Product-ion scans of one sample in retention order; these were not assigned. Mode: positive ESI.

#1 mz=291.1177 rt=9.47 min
59.049; 147,
71.049; 458,
81.071; 91,
82.944; 252,
84.957; 166,
85.065; 323,
100.114; 85,
113.108; 204,
169.047; 105,
178.050; 116,
179.166; 288,
187.064; 318,
189.011; 129,
192.976; 211,
194.901; 89,
195.008; 109,
201.885; 52,
204.904; 119,
208.985; 165,
214.960; 121,
222.908; 89,
226.905; 100,
226.942; 96,
240.887; 53,
240.952; 112,
245.105; 721,
254.910; 185,
291.120; 1000

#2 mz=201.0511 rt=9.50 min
57.033; 93,
84.959; 56,
100.044; 21,
122.948; 96,
123.078; 148,
123.098; 39,
136.929; 1000,
137.178; 15,
140.957; 110,
141.002; 34,
148.960; 33,
150.964; 44,
168.954; 56,
168.969; 13

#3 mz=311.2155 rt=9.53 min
84.958; 82,
104.951; 61,
124.075; 33,
140.079; 23,
153.057; 38,
156.974; 88,
167.070; 68,
167.103; 1000,
167.149; 21,
176.869; 26,
178.992; 33,
189.009; 51,
201.116; 34,
209.005; 36,
214.904; 89,
214.937; 54,
232.944; 54,
232.967; 27,
246.957; 81,
251.170; 88,
256.952; 70,
260.947; 214,
265.119; 66,
275.992; 34,
279.047; 105,
292.864; 35,
292.930; 54,
292.962; 34

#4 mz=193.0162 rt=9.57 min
51.003; 127,
56.942; 59,
57.062; 13,
59.960; 89,
77.036; 44,
84.958; 129,
116.999; 265,
128.963; 130,
131.008; 72,
131.026; 84,
133.103; 107,
147.075; 54,
149.101; 115,
151.063; 133,
160.989; 1000,
161.055; 13,
161.155; 26,
174.975; 29

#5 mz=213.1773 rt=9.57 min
55.053; 202,
67.052; 65,
83.085; 96,
84.959; 29,
86.996; 49,
98.093; 60,
100.073; 47,
100.111; 1000,
104.941; 81,
108.077; 50,
110.057; 63,
112.046; 127,
117.135; 55,
124.071; 60,
126.089; 64,
127.023; 48,
138.125; 67,
140.106; 71,
141.115; 770,
143.016; 185,
145.016; 79,
148.953; 67,
154.120; 140,
155.109; 72,
182.154; 405,
192.136; 59,
199.178; 375,
213.177; 272

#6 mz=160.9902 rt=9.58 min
56.942; 10,
56.963; 16,
68.981; 83,
84.959; 101,
85.013; 35,
85.026; 113,
96.937; 20,
96.965; 21,
97.004; 126,
101.954; 14,
109.022; 18,
111.001; 15,
115.049; 12,
116.927; 69,
117.001; 1000,
128.957; 57,
131.004; 22,
132.986; 25,
160.990; 561

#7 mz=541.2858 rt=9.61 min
79.053; 40,
81.031; 47,
85.028; 33,
93.069; 27,
95.047; 28,
107.047; 46,
107.079; 41,
127.070; 50,
155.091; 30,
169.085; 75,
226.142; 36,
247.148; 54,
264.098; 27,
280.171; 79,
286.172; 31,
292.916; 33,
385.099; 36,
385.888; 30,
434.257; 39,
450.196; 28,
451.276; 65,
459.838; 30,
477.296; 143,
493.273; 36,
494.290; 28,
495.282; 1000,
505.264; 28,
541.285; 145

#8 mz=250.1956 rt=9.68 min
129.053; 15,
158.078; 8,
190.905; 32,
191.103; 21,
195.881; 6,
204.924; 14,
213.177; 51,
218.017; 35,
218.860; 11,
227.134; 20,
227.174; 419,
227.230; 9,
227.256; 8,
231.956; 7,
232.013; 34,
232.042; 8,
233.004; 11,
240.893; 49,
250.196; 1000

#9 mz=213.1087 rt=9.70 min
55.057; 83,
56.963; 453,
70.979; 384,
83.083; 92,
84.960; 854,
98.973; 655,
100.113; 376,
109.064; 438,
120.955; 206,
134.894; 310,
134.941; 503,
135.952; 466,
137.079; 308,
139.082; 290,
147.032; 85,
151.042; 291,
154.121; 732,
154.164; 35,
157.101; 74,
162.958; 160,
163.012; 505,
163.135; 25,
165.208; 97,
177.211; 35,
180.886; 1000,
180.956; 667,
198.028; 554,
200.177; 274

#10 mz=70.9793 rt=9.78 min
56.965; 92,
70.979; 1000

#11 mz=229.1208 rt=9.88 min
82.998; 98,
91.051; 244,
93.053; 316,
93.082; 40,
112.971; 471,
118.921; 461,
145.008; 76,
168.860; 244,
177.066; 627,
180.988; 200,
183.065; 101,
196.984; 141,
197.066; 331,
229.119; 1000

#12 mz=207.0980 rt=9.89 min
61.000; 71,
81.950; 100,
84.959; 564,
85.007; 18,
107.007; 1000,
107.034; 69,
107.052; 29,
123.041; 275,
128.955; 199,
129.036; 129,
135.062; 360,
137.973; 119,
156.950; 154,
156.973; 74,
160.988; 213,
164.872; 331,
164.896; 36

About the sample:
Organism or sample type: Mus musculus
Instrument: 6545 Q-TOF LC/MS
Preparation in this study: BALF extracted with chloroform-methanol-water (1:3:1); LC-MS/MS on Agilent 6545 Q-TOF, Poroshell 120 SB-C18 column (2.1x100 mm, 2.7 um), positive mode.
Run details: material: bronchoalveolar lavage fluid; extract: chloroform-methanol-water (1:3:1); treatment: sham (no EV treatment); health: ARDS model; latitude and longitude as deposited: 40.00 N, 83.02 W
Project: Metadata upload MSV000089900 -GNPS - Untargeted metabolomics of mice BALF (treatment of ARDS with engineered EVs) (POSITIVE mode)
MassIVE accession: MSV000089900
